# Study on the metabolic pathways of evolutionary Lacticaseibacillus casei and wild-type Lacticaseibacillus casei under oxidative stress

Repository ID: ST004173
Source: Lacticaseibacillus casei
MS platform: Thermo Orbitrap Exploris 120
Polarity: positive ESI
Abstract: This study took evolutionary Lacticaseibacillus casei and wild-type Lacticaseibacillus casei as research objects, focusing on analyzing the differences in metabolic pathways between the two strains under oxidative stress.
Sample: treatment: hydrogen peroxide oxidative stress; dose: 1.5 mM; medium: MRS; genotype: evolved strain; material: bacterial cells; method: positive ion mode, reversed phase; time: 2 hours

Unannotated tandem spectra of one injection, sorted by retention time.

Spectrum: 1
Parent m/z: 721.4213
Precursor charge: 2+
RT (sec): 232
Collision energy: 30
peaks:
177.1122/100.0  155.0703/30.4  175.0972/18.0  239.1491/17.7  178.1164/16.0
283.1754/12.2  226.9426/12.1  195.1235/11.9  199.0976/9.5  181.0860/8.5
151.0973/7.7  419.2272/7.5  158.8395/6.5  329.1243/6.1  289.5015/6.1
180.7934/6.1  157.0849/5.8  225.1104/5.7

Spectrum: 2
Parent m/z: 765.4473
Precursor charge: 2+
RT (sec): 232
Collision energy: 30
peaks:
177.1121/100.0  155.0702/28.6  175.0972/20.3  199.0965/15.4  283.1755/13.5
239.1493/13.5  195.1229/12.7  157.0863/10.9  243.1222/10.5  287.1494/10.1
181.0859/10.0  221.1384/9.5  419.2278/9.4  331.1737/8.6  153.0543/8.6
226.9416/8.3  327.2020/7.3  463.2550/6.7  151.0973/6.6  375.2008/6.6
178.1158/6.5  225.1125/4.9

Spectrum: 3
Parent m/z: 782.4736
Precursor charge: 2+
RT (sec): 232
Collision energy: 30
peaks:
177.1121/100.0  155.0703/22.3  175.0964/22.3  239.1482/22.3  327.2015/19.5
283.1740/18.2  195.1230/15.5  371.2276/15.4  221.1383/14.7  287.1473/12.8
199.0966/11.2  157.0860/11.1  331.1751/10.2  243.1232/9.0  415.2533/8.6
375.2014/8.0  181.0863/7.8  419.2266/7.7  151.0969/7.7  265.1641/7.3
226.9375/6.9  584.3284/6.4  503.3065/6.0  683.3905/6.0  201.1123/5.9
459.2824/5.7  463.2574/5.4  153.0554/5.3

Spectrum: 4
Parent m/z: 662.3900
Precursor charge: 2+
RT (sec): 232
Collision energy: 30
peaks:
177.1121/100.0  155.0703/68.3  199.0963/27.7  175.0964/27.6  195.1221/26.5
239.1487/18.2  287.1492/16.7  151.0964/16.1  157.0860/14.3  243.1230/13.5
153.0547/12.2  181.0863/9.9  331.1746/8.2  375.2018/8.1  178.1153/7.7
139.0753/7.5  147.1021/7.4  283.1756/7.3  219.1241/6.8  327.2020/6.3
221.1360/5.8  269.1375/5.8  419.2287/5.5  146.9565/4.6  165.7171/4.6

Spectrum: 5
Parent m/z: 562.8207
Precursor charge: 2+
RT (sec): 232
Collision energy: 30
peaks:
583.3234/100.0  227.1025/51.8  171.1490/47.7  455.2657/37.5  199.1078/37.2
344.1815/35.5  118.0862/26.1  472.2929/23.9  342.1809/23.6  584.3268/22.5
229.1182/16.9  199.1434/15.4  809.4198/14.9  555.3298/14.3  120.0807/11.5
427.2710/11.5  566.2980/11.1  292.1656/10.8  245.1304/10.7  682.3901/10.3
486.2716/10.2  781.4345/9.7  326.1712/9.4  926.4920/9.0  217.1331/8.1
358.2131/7.6  247.1283/6.6  456.2688/5.9

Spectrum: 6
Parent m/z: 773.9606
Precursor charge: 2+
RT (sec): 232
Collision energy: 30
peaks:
177.1120/100.0  155.0703/26.9  283.1747/22.6  175.0965/21.3  327.2010/17.8
239.1484/16.9  195.1222/16.4  199.0966/13.4  221.1384/12.2  287.1483/11.4
243.1229/11.2  226.9369/9.3  219.1226/8.7  371.2276/8.6  157.0862/8.3
331.1756/8.1  153.0551/7.8  419.2284/7.7  181.0867/7.6  151.0965/7.5
375.1996/6.2  463.2533/5.8  503.3129/4.5  265.1665/4.3  459.2833/4.1
415.2525/4.1

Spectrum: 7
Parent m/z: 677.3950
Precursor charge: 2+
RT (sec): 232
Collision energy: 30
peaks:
177.1120/100.0  239.1489/34.7  195.1227/31.9  155.0698/31.6  175.0962/23.6
243.1234/19.5  283.1754/19.2  287.1489/18.0  199.0967/17.3  221.1380/14.8
327.1989/14.5  151.0965/14.4  157.0860/13.3  459.2773/10.2  331.1755/9.4
371.2270/9.2  375.2030/8.3  415.2535/8.1  178.1160/7.7  153.0550/7.4
226.9352/7.1  219.1225/7.1  265.1644/6.9  147.1014/5.3  181.0853/5.2
463.2506/5.0  503.3065/4.8  201.1125/4.7

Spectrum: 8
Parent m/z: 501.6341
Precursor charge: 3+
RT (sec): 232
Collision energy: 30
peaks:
177.1120/100.0  155.0696/33.1  195.1230/25.5  239.1490/19.0  175.0964/18.9
283.1750/16.1  221.1381/15.5  151.0966/13.9  327.2010/13.9  199.0964/13.1
287.1501/12.0  157.0862/10.7  243.1222/9.1  415.2524/7.1  178.1151/6.0
331.1728/5.7  153.0544/5.5  371.2284/5.3  328.2050/4.9  163.8538/4.8
173.0813/4.8  201.1094/4.7

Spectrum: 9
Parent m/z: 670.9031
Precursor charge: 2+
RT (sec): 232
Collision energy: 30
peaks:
177.1120/100.0  155.0706/35.9  195.1230/33.4  283.1753/28.9  239.1499/21.9
199.0972/20.5  175.0967/20.2  151.0966/19.6  221.1388/13.6  243.1236/11.2
157.0858/11.0  327.2026/10.9  331.1749/10.2  287.1486/9.7  371.2271/8.9
226.9258/6.5  147.1012/6.0  178.1153/5.2  375.2002/5.2  181.0861/5.1
153.0550/4.9  139.0757/4.8  415.2555/4.2

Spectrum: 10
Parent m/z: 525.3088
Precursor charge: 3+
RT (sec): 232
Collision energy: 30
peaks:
177.1120/100.0  155.0703/21.1  175.0961/16.7  239.1486/12.6  221.1387/12.3
195.1232/12.1  283.1750/10.5  199.0960/8.6  151.0968/8.6  157.0862/8.5
178.1156/7.9  181.0854/5.7  287.1519/5.3  226.9366/5.3  153.0556/5.2
243.1235/5.2  331.1744/5.0  327.2020/4.5  507.2787/4.2

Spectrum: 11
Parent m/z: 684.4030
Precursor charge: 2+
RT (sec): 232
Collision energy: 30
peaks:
177.1120/100.0  155.0700/57.8  199.0968/28.0  175.0961/23.3  239.1492/22.2
195.1224/21.3  243.1232/16.4  283.1776/15.1  287.1496/14.6  331.1777/12.3
153.0542/11.6  151.0967/11.2  226.9390/9.4  327.2032/9.1  181.0855/9.0
157.0859/8.1  221.1376/7.4  1006.8055/6.4  463.2487/6.3  143.0700/6.2
147.1017/5.9  164.5707/5.3  876.8054/5.2  257.0587/4.7  388.7757/4.7

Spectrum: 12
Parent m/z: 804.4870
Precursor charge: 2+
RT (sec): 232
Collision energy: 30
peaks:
177.1121/100.0  239.1485/22.3  155.0707/21.3  327.2000/17.5  175.0967/17.0
283.1752/16.1  221.1380/13.7  199.0963/12.7  331.1763/9.8  371.2301/9.4
151.0962/9.4  195.1232/9.1  415.2535/8.9  265.1642/8.6  157.0861/8.5
243.1225/8.5  219.1233/7.6  459.2778/7.2  287.1508/6.7  375.2027/6.6
419.2294/5.8  178.1160/5.1  463.2538/4.9  181.0853/4.9  201.1109/4.9
507.2809/4.7  269.1368/4.2  281.1143/4.1

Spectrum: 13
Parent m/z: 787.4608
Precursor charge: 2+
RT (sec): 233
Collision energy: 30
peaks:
177.1121/100.0  155.0702/27.7  175.0972/18.5  283.1736/14.5  199.0965/13.6
239.1492/13.3  195.1231/13.1  221.1373/10.1  331.1771/9.2  463.2495/9.0
153.0541/8.5  287.1498/8.1  226.9211/7.8  375.1996/7.8  371.2255/7.4
181.0863/7.0  226.9481/7.0  243.1246/7.0  178.1151/6.9  327.2009/6.7
269.1382/6.1  157.0870/5.9  419.2315/5.7  225.1114/5.3

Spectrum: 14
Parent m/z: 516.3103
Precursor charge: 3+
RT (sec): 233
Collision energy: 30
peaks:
177.1122/100.0  175.0964/19.1  239.1489/18.6  155.0705/17.5  221.1384/14.0
155.0996/12.2  283.1755/12.1  327.2002/11.2  195.1234/10.3  157.0856/10.1
151.0962/8.3  226.9245/6.8  287.1490/6.7  371.2267/6.4  1063.9583/6.4
178.1149/5.7  870.1815/5.0  459.2759/4.9  153.0530/4.9  156.9723/4.8
267.2393/4.7  1179.9987/4.6  233.3797/4.6  799.7124/4.5  155.9709/4.1

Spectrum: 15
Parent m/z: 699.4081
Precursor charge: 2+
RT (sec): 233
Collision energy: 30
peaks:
177.1120/100.0  701.3913/52.8  155.0700/34.6  239.1498/28.3  283.1741/26.8
195.1224/26.1  175.0962/23.9  199.0963/19.7  221.1384/15.8  243.1245/15.5
157.0860/13.5  371.2268/13.3  327.2010/12.3  151.0967/11.8  219.1231/11.0
287.1489/10.3  459.2780/10.2  178.1150/8.3  375.2023/8.0  226.9314/7.3
331.1758/6.6  153.0542/6.4  147.1009/5.3  463.2568/5.3  265.1649/5.2
415.2524/5.1  181.0847/4.5  269.1371/4.0

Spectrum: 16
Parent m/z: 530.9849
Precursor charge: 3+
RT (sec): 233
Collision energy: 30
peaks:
177.1121/100.0  229.1543/92.3  195.1223/25.8  155.0678/22.5  239.1491/21.9
175.0966/17.7  283.1751/16.0  155.0821/15.9  221.1382/14.9  151.0968/12.2
199.0960/12.0  327.2004/12.0  371.2244/11.9  230.1585/11.5  287.1489/11.2
219.1220/9.9  415.2524/8.7  157.0864/8.2  178.1163/7.1  153.0546/6.6
155.0977/6.6  375.2060/6.3  243.1246/5.8  569.3163/5.7  342.6347/4.6
231.7373/4.6  677.5608/4.4

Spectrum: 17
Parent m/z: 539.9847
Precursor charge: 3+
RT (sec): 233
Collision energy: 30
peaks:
177.1122/100.0  215.1384/33.6  155.0705/26.1  175.0965/20.8  195.1231/17.4
239.1488/15.9  283.1750/14.7  221.1387/14.3  199.0960/13.1  226.9301/10.6
157.0864/10.5  213.1601/10.2  151.0960/9.3  327.2016/8.2  243.1230/7.4
331.1727/7.2  287.1499/6.5  328.2227/6.1  1000.8046/5.9  219.1227/5.9
265.1632/5.7  371.2259/5.4  153.0544/5.3  419.2274/5.1  178.1158/4.7
201.1131/4.7  647.0880/4.7  212.4405/4.4

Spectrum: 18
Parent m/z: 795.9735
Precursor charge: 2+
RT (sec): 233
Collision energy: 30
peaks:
177.1122/100.0  155.0703/24.3  283.1740/21.6  175.0965/19.8  239.1493/19.3
221.1381/15.9  327.2015/13.3  195.1226/12.8  371.2282/12.3  287.1490/12.0
181.0861/11.2  375.2014/10.4  199.0965/9.9  157.0859/9.1  331.1754/8.3
243.1238/8.1  226.9290/8.0  151.0975/7.3  415.2545/6.8  178.1158/6.5
507.2828/6.2  419.2266/5.9  551.3034/5.8  265.1614/4.9  219.1227/4.5
595.3258/4.5  463.2549/4.3

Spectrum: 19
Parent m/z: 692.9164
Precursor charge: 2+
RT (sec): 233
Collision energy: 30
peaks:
177.1121/100.0  155.0701/31.2  239.1489/28.9  195.1232/20.6  175.0961/17.7
283.1750/17.0  199.0959/15.0  327.1992/14.1  243.1216/13.8  151.0968/10.2
221.1390/9.2  226.9288/8.9  157.0860/8.5  287.1499/7.3  331.1739/7.0
371.2263/6.9  153.0551/6.9  269.1396/6.2  375.1995/6.2  181.0852/6.0
178.1150/5.2  419.2303/5.0  201.1121/5.0  151.0757/4.9  415.2525/4.6
459.2757/4.5

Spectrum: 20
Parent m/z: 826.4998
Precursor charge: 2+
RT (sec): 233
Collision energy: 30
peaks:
177.1120/100.0  155.0704/22.9  221.1378/20.8  175.0964/19.9  283.1757/18.9
327.2001/17.0  239.1491/16.0  199.0952/13.2  157.0852/12.6  371.2273/12.0
419.2265/10.9  243.1230/10.2  195.1226/9.6  463.2538/9.0  287.1493/8.8
415.2543/8.5  375.2019/8.0  331.1764/7.4  219.1231/6.9  507.2758/6.3
181.0865/6.1  151.0962/5.8  503.3035/5.7  459.2783/5.6  265.1649/5.5
309.1904/5.4  201.1125/4.8  225.1121/4.7

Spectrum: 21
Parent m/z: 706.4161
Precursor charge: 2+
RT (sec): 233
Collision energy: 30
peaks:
177.1121/100.0  155.0703/55.0  195.1223/26.3  199.0970/19.0  175.0961/18.4
239.1499/17.8  283.1744/14.1  243.1223/14.1  153.0548/13.9  287.1496/12.5
151.0972/11.4  181.0861/10.0  331.1749/9.7  221.1383/9.6  157.0863/8.5
375.2017/7.3  147.1016/7.0  225.1123/6.5  257.1367/6.1  463.2546/4.7
419.2287/4.4  1197.9709/4.3  370.9805/4.1  219.1227/4.0

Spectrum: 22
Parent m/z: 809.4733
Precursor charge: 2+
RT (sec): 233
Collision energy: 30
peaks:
177.1121/100.0  155.0700/34.6  175.0963/24.3  199.0964/14.7  375.2015/12.2
221.1379/10.9  157.0859/10.8  283.1753/10.1  195.1225/9.7  331.1749/9.7
239.1507/9.4  226.9299/8.3  287.1487/7.6  243.1222/7.5  463.2523/7.3
153.0541/7.0  327.1992/7.0  151.0969/6.7  219.1218/5.8  173.0799/5.6
269.1374/5.3  181.0858/5.3  178.1162/4.8  313.1650/4.8  419.2285/4.8
507.2846/4.4

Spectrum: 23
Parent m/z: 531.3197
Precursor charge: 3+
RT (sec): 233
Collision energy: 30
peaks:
177.1122/100.0  229.1540/26.5  239.1499/26.4  195.1223/21.7  155.0699/20.8
283.1746/19.8  230.1584/15.8  327.2001/15.0  221.1384/14.7  371.2277/13.1
175.0965/12.9  243.1239/9.1  151.0969/9.0  415.2534/8.8  459.2826/8.7
199.0962/8.6  201.1117/7.2  155.0841/6.4  181.0845/5.5  159.1033/5.5
173.6235/5.2  261.1313/5.2  159.7344/5.1  166.0905/5.0  367.2272/4.8
446.1727/4.8  236.8529/4.8  283.9545/4.7

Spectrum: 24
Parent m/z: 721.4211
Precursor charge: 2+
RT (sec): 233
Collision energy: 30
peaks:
177.1121/100.0  155.0703/32.6  283.1753/28.3  239.1495/25.9  175.0969/24.1
195.1227/22.1  199.0969/18.7  243.1227/15.7  327.2032/15.7  287.1491/14.9
221.1381/14.5  157.0858/13.8  151.0963/13.0  331.1753/9.7  415.2534/9.2
371.2284/9.2  153.0544/7.7  181.0867/6.0  226.9256/5.4  375.2015/5.4
178.1148/5.3  201.1119/5.1  459.2794/5.1  225.1116/4.8  219.1217/4.3
503.3089/4.2

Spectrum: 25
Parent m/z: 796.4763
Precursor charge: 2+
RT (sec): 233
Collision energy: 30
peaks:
177.1120/100.0  175.0960/21.6  283.1753/21.3  239.1490/21.0  155.0703/20.9
327.2021/20.7  221.1382/13.7  195.1234/12.1  371.2270/12.0  199.0960/11.8
157.0861/10.2  226.9420/9.7  243.1222/8.4  331.1737/8.3  287.1497/8.1
375.1991/7.6  463.2541/7.6  269.1361/6.4  415.2505/6.4  265.1642/6.1
151.0964/5.6  181.0873/5.1  469.7777/4.4  201.1125/4.2  178.1154/4.2
1310.3578/4.0

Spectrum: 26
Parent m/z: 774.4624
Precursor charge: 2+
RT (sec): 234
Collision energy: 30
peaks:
177.1119/100.0  283.1754/28.0  155.0709/25.0  327.2011/20.7  175.0968/17.0
239.1502/14.5  195.1230/13.7  221.1392/13.0  243.1236/12.3  199.0959/11.3
226.9390/10.9  375.2028/10.6  157.0855/8.3  178.1166/7.4  331.1762/7.4
415.2551/7.1  201.1119/6.6  371.2275/6.3  287.1498/6.2  151.0972/6.1
219.1226/6.0  269.1393/6.0  226.9134/5.8  167.9326/5.3  879.7437/5.3
1307.1793/5.0  181.0855/5.0

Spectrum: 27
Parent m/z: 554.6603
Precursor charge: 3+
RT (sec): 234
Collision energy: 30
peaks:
177.1121/100.0  155.0702/21.2  239.1491/18.2  283.1732/13.8  175.0967/13.4
195.1225/12.5  221.1388/11.9  157.0864/9.3  229.1549/8.2  199.0966/7.9
155.0991/7.8  287.1493/6.7  178.1164/6.6  331.1751/6.2  181.0861/6.1
327.2026/6.0  1370.8043/5.8  151.0970/5.8  243.1219/5.2  457.4728/4.7
650.2390/4.5  738.6450/4.5  167.9109/4.1

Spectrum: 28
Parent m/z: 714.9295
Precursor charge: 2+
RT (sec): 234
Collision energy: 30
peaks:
177.1121/100.0  239.1489/36.5  155.0700/35.2  175.0969/32.2  195.1219/27.0
283.1740/23.5  327.2003/20.3  199.0962/19.3  221.1378/14.9  243.1230/14.4
151.0965/14.1  331.1744/12.2  157.0854/11.8  375.1985/10.7  371.2279/10.5
287.1492/10.2  226.9290/9.7  269.1413/8.1  153.0545/8.0  181.0861/8.0
459.2749/6.8  415.2514/6.5  857.8353/6.3  178.1158/6.0  217.1067/5.9
1211.0604/5.5  155.0985/5.5  213.6683/5.1

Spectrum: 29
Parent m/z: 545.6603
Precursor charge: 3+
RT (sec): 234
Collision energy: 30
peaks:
177.1120/100.0  155.0701/31.1  239.1488/22.9  175.0966/19.0  195.1222/17.4
199.0963/17.0  283.1753/14.5  221.1376/13.6  243.1234/11.8  371.2284/11.5
327.1997/11.2  226.9251/10.7  178.1165/9.3  151.0962/9.1  287.1487/7.3
229.1529/6.7  157.0858/6.7  201.8029/6.7  264.1437/6.2  341.7981/5.7
181.0865/5.5  268.9597/5.2  415.2557/5.0

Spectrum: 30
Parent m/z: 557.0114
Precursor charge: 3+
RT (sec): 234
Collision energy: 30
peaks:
177.1120/100.0  239.1482/21.2  283.1740/17.6  195.1226/17.3  155.0695/16.8
327.1997/15.5  175.0966/15.3  221.1380/13.9  415.2521/10.9  178.1161/10.6
371.2261/10.2  459.2800/9.8  157.0860/9.2  226.9245/9.1  199.0968/8.2
331.1719/7.1  226.9519/6.3  287.1481/6.3  265.1651/5.8  503.3035/4.4
151.0966/4.3  156.0768/4.1

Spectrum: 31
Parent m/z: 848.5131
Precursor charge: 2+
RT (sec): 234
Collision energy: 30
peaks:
177.1120/100.0  155.0702/20.6  175.0964/19.8  221.1379/15.5  283.1747/15.5
327.2014/15.3  239.1492/13.6  371.2271/13.5  199.0966/9.4  195.1234/9.4
157.0862/8.4  415.2547/7.8  287.1479/7.6  419.2287/6.9  463.2523/6.4
331.1751/6.1  265.1643/5.8  178.1160/5.8  243.1229/5.7  375.2016/5.4
153.0550/4.9  459.2780/4.9  507.2794/4.3  503.3060/4.3  219.1228/4.2
181.0861/4.1  151.0963/4.0

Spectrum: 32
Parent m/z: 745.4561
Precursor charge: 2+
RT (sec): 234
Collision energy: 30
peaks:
177.1121/100.0  155.0703/29.4  239.1481/21.6  195.1226/20.2  283.1760/18.6
199.0962/17.3  221.1387/16.7  175.0965/16.4  327.2001/15.2  287.1481/11.5
243.1227/10.7  157.0860/10.1  151.0968/9.9  371.2274/9.8  331.1745/8.3
375.1987/8.2  419.2275/7.5  181.0861/7.4  459.2796/7.2  226.9283/6.9
225.1118/5.4  415.2548/5.3  178.1156/5.3  153.0550/5.0  463.2489/4.7
201.1116/4.4  219.1226/4.1

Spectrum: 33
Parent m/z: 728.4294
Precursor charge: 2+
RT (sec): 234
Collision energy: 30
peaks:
177.1119/100.0  155.0702/43.5  199.0965/19.6  195.1224/18.7  239.1489/18.7
175.0957/18.0  243.1233/13.3  157.0863/13.1  151.0967/12.1  283.1750/11.8
181.0865/9.9  287.1499/9.7  331.1758/9.4  153.0544/9.3  327.1998/9.2
201.1111/7.3  221.1383/6.8  178.1149/6.8  419.2242/6.1  375.2003/5.8
226.9482/4.9  173.0809/4.5  371.2273/4.4  226.9229/4.4  261.1317/4.1

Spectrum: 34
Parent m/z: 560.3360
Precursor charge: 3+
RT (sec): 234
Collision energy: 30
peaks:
177.1120/100.0  239.1473/21.4  155.0705/17.8  175.0971/16.6  221.1388/14.9
195.1228/14.6  283.1744/12.0  155.0994/11.8  327.2024/11.2  226.9266/8.7
199.0967/8.0  153.0554/7.9  181.0863/6.8  287.1493/6.7  371.2283/6.1
178.1160/6.1  151.0971/6.1  375.1986/5.4  415.2538/5.0  243.1230/4.5
157.0856/4.4

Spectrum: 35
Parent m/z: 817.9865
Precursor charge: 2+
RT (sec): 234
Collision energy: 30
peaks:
177.1120/100.0  155.0701/23.0  175.0966/21.5  283.1762/16.9  327.2004/13.1
221.1385/12.5  239.1494/11.3  195.1227/10.4  199.0964/10.2  371.2265/10.0
375.2010/9.7  415.2514/7.8  269.1392/7.4  463.2521/7.2  157.0861/7.1
459.2818/6.9  219.1239/6.5  178.1160/6.2  243.1219/6.0  181.0852/5.8
153.0543/5.1  419.2308/4.8  201.1123/4.2  287.1487/4.2

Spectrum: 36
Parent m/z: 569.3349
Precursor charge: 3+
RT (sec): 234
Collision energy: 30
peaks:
177.1120/100.0  155.0706/18.3  175.0969/18.1  221.1386/10.8  226.9315/9.7
157.0858/8.9  195.1227/8.5  239.1485/8.1  243.1240/7.6  178.1151/7.1
181.0860/6.1  199.0964/6.0  283.1751/5.9  1125.4579/5.7  327.2000/5.6
156.2207/5.4  457.9915/4.7  287.1488/4.6  264.1073/4.5  1318.1357/4.5
155.0974/4.2  209.7963/4.0

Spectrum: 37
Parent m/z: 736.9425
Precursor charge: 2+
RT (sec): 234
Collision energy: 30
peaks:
177.1120/100.0  155.0701/38.2  239.1479/27.5  195.1225/24.5  175.0963/23.1
283.1746/20.8  199.0961/14.0  243.1229/13.9  221.1385/13.0  151.0971/12.0
287.1497/12.0  327.2005/10.8  371.2255/10.1  226.9337/9.6  157.0859/9.0
245.1289/8.4  415.2558/7.9  375.2036/7.0  219.1225/6.0  419.2239/6.0
181.0861/5.8  153.0538/5.7  965.7302/5.3  331.1766/5.3  163.0753/4.7
269.1389/4.1  261.1284/4.0  910.4290/4.0

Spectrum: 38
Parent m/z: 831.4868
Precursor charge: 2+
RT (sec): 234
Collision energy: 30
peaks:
177.1122/100.0  155.0696/24.4  175.0966/23.7  221.1382/12.7  199.0963/12.6
195.1222/12.0  239.1491/12.0  331.1738/9.7  287.1485/9.4  157.0864/9.0
283.1751/8.4  243.1247/8.0  153.0551/6.7  225.1112/6.5  507.2802/6.2
151.0961/6.2  178.1165/5.7  463.2560/5.5  269.1370/5.3  327.2037/5.0
883.8719/4.9  181.0851/4.5  226.9407/4.3  375.2021/4.2  246.1298/4.0

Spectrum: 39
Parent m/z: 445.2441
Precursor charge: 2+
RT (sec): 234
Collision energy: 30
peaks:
136.0756/100.0  229.1545/85.7  235.1440/52.2  383.2286/38.8  245.1282/32.7
217.1334/29.6  399.2025/27.3  155.0814/23.8  286.1758/23.6  263.1393/12.2
133.0857/11.0  230.1580/8.8  127.0865/6.7  384.2310/6.5  137.0788/6.2
252.1344/5.9  236.1472/5.8  337.2249/5.6  371.2060/5.4  183.1490/4.9
254.1496/4.5  120.0809/4.4  400.2038/4.1  302.1501/4.0

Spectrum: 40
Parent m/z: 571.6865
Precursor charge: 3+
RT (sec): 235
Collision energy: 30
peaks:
177.1122/100.0  239.1489/25.3  283.1747/17.8  175.0968/17.3  195.1223/16.4
155.0708/13.2  221.1389/13.0  327.2017/12.1  371.2263/11.8  226.9275/11.3
415.2545/9.9  243.1235/8.7  503.3061/7.7  331.1745/7.7  151.0971/7.7
178.1160/7.6  459.2834/7.3  375.2044/6.5  473.2745/6.2  225.1115/6.0
157.0864/5.9  181.0862/5.6  1192.5021/5.4  291.6663/5.1  309.1902/4.7

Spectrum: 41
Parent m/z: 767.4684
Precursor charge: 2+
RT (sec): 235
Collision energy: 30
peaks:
177.1121/100.0  155.0702/28.8  239.1491/27.6  283.1747/25.0  175.0968/23.2
221.1387/20.2  327.1996/17.9  195.1223/17.4  199.0964/13.2  287.1489/13.2
151.0968/11.0  157.0862/11.0  243.1228/10.0  415.2540/9.6  371.2275/8.1
375.2016/8.1  419.2260/8.0  153.0550/7.6  226.9266/7.4  331.1762/7.2
178.1160/6.6  459.2787/6.4  219.1223/5.1  201.1127/5.1  181.0854/5.0
269.1378/4.9  265.1656/4.4  463.2528/4.4

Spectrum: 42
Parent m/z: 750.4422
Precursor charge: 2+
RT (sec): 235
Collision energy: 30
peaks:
177.1120/100.0  155.0703/47.1  175.0960/23.2  243.1224/17.4  195.1226/15.9
199.0957/15.7  239.1490/15.6  157.0860/13.9  287.1479/11.7  226.9286/10.8
151.0969/10.2  153.0546/10.0  221.1390/9.2  331.1740/8.8  283.1784/8.3
181.0851/7.3  201.1109/7.0  419.2277/6.6  375.2025/6.5  269.1381/5.3
327.2019/5.0  173.0806/4.8  199.3870/4.4  460.1103/4.2  1497.1500/4.1
357.1925/4.1  232.2406/4.1

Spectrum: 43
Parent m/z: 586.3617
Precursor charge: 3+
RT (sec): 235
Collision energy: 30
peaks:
177.1122/100.0  221.1383/22.6  283.1758/20.3  239.1483/19.8  327.2018/18.8
195.1227/17.8  155.0700/14.7  175.0966/12.3  199.0962/10.4  459.2786/9.7
371.2274/9.1  415.2523/8.3  157.0861/7.8  181.0860/7.0  287.1488/6.3
419.2308/6.2  265.1662/6.2  153.0556/6.1  178.1158/5.8  151.0975/5.7
375.2016/5.5  243.1220/5.3  503.3095/5.1  331.1794/5.0  219.1230/4.2

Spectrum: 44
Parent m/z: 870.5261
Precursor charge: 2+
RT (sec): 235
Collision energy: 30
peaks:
177.1120/100.0  175.0966/23.0  327.2012/19.0  283.1756/18.4  155.0700/18.0
221.1381/15.7  371.2279/14.7  239.1488/13.5  415.2521/10.5  199.0965/9.8
157.0858/8.4  375.2005/8.0  195.1215/7.6  287.1508/7.6  459.2810/7.3
503.3071/6.9  265.1644/6.5  219.1224/6.2  331.1751/6.0  243.1224/5.8
419.2279/5.5  463.2523/5.5  181.0861/4.8  178.1159/4.8  201.1120/4.7
269.1373/4.5  551.3062/4.3

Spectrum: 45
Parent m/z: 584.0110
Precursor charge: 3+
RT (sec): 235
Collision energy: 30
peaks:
177.1119/100.0  155.0705/24.4  175.0973/19.7  239.1494/14.2  195.1226/13.8
157.0861/11.7  221.1376/11.3  283.1750/11.2  199.0964/9.2  181.0862/9.1
151.0968/8.2  243.1236/7.9  327.1994/7.5  287.1486/7.4  178.1161/6.8
463.2561/5.9  331.1740/5.8  419.2321/5.4  219.1218/5.3  371.2249/4.5
155.0985/4.4  958.4576/4.3  369.4807/4.3

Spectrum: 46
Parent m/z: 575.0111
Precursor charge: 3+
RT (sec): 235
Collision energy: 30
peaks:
177.1122/100.0  155.0700/22.7  239.1486/19.8  175.0969/16.1  283.1750/16.0
195.1222/15.7  221.1395/12.3  287.1492/9.6  157.0855/9.1  199.0953/9.1
181.0861/8.6  331.1755/8.5  151.0965/8.3  327.2015/7.6  371.2246/7.4
265.1649/6.7  243.1233/6.4  415.2544/5.7  459.2816/5.4  197.1283/5.3
178.1153/5.1  252.3692/4.6  503.3080/4.5  273.3443/4.5  201.1142/4.1
624.8384/4.0

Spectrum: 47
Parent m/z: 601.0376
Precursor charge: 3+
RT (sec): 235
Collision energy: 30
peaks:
177.1122/100.0  221.1374/17.3  239.1481/16.3  155.0702/15.0  283.1757/14.6
371.2279/14.3  327.2014/13.3  175.0959/12.6  195.1232/12.3  415.2531/10.2
157.0865/8.6  503.3087/7.9  219.1229/7.6  199.0967/7.1  459.2798/7.0
151.0967/6.5  243.1234/6.4  265.1636/6.2  178.1162/5.4  181.0860/5.0
309.1903/5.0  375.2051/4.1

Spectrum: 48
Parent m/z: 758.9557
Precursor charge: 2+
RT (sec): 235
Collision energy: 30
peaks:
177.1120/100.0  344.1817/45.4  155.0703/28.6  283.1752/20.5  195.1223/19.7
239.1492/19.2  175.0965/18.0  221.1383/15.1  327.2013/13.7  227.1020/12.3
151.0967/12.1  415.2529/12.0  287.1489/10.8  331.1765/10.8  375.2018/10.4
199.0951/10.2  243.1232/9.9  371.2280/9.6  226.9333/8.2  345.1857/8.2
157.0855/8.1  217.1332/6.3  201.1120/6.2  507.2777/5.2  1477.8586/5.1
265.1661/5.1  459.2870/5.1  181.0857/4.8

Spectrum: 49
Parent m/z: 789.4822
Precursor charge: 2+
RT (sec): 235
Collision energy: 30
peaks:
177.1123/100.0  175.0966/27.6  155.0701/25.8  283.1755/22.9  239.1492/19.7
195.1221/18.8  199.0962/16.3  327.2018/16.2  221.1373/14.9  243.1226/13.0
157.0865/11.4  419.2290/9.6  415.2525/9.3  287.1495/9.2  383.2291/9.0
375.2000/8.6  371.2246/8.6  229.1542/8.3  181.0854/8.1  331.1752/7.9
151.0971/7.1  219.1229/6.9  178.1158/6.8  153.0544/6.1  269.1378/6.1
463.2579/5.8  503.3006/5.4  459.2776/5.3

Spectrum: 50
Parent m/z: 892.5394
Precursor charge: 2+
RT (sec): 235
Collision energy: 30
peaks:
177.1121/100.0  384.2319/23.9  221.1379/17.6  175.0967/17.4  385.2346/17.0
155.0697/16.9  229.1541/16.8  383.2278/16.1  283.1757/14.6  371.2287/14.1
327.1992/12.5  239.1489/10.7  230.1577/10.4  157.0867/9.9  243.1226/9.1
415.2539/8.6  199.0958/8.0  195.1229/7.7  459.2806/7.6  463.2549/7.2
419.2261/6.7  265.1639/6.2  181.0857/5.4  375.2007/5.3  503.3092/5.2
331.1758/5.2  287.1480/4.8  286.1751/4.5

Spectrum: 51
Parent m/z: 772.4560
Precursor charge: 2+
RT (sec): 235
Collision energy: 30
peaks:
177.1120/100.0  155.0702/30.7  175.0960/29.6  283.1747/17.3  195.1230/17.2
199.0969/15.9  239.1504/14.6  243.1232/13.5  327.2003/10.5  157.0856/10.1
226.9374/10.0  153.0546/9.3  287.1484/9.1  221.1378/8.5  151.0966/8.2
181.0858/8.1  331.1735/7.5  375.1991/7.2  173.0798/4.9  713.5323/4.7
1304.3345/4.7  239.6619/4.6  257.3781/4.5  154.1729/4.4  178.1152/4.2
229.1549/4.2  225.2091/4.2  326.6318/4.1
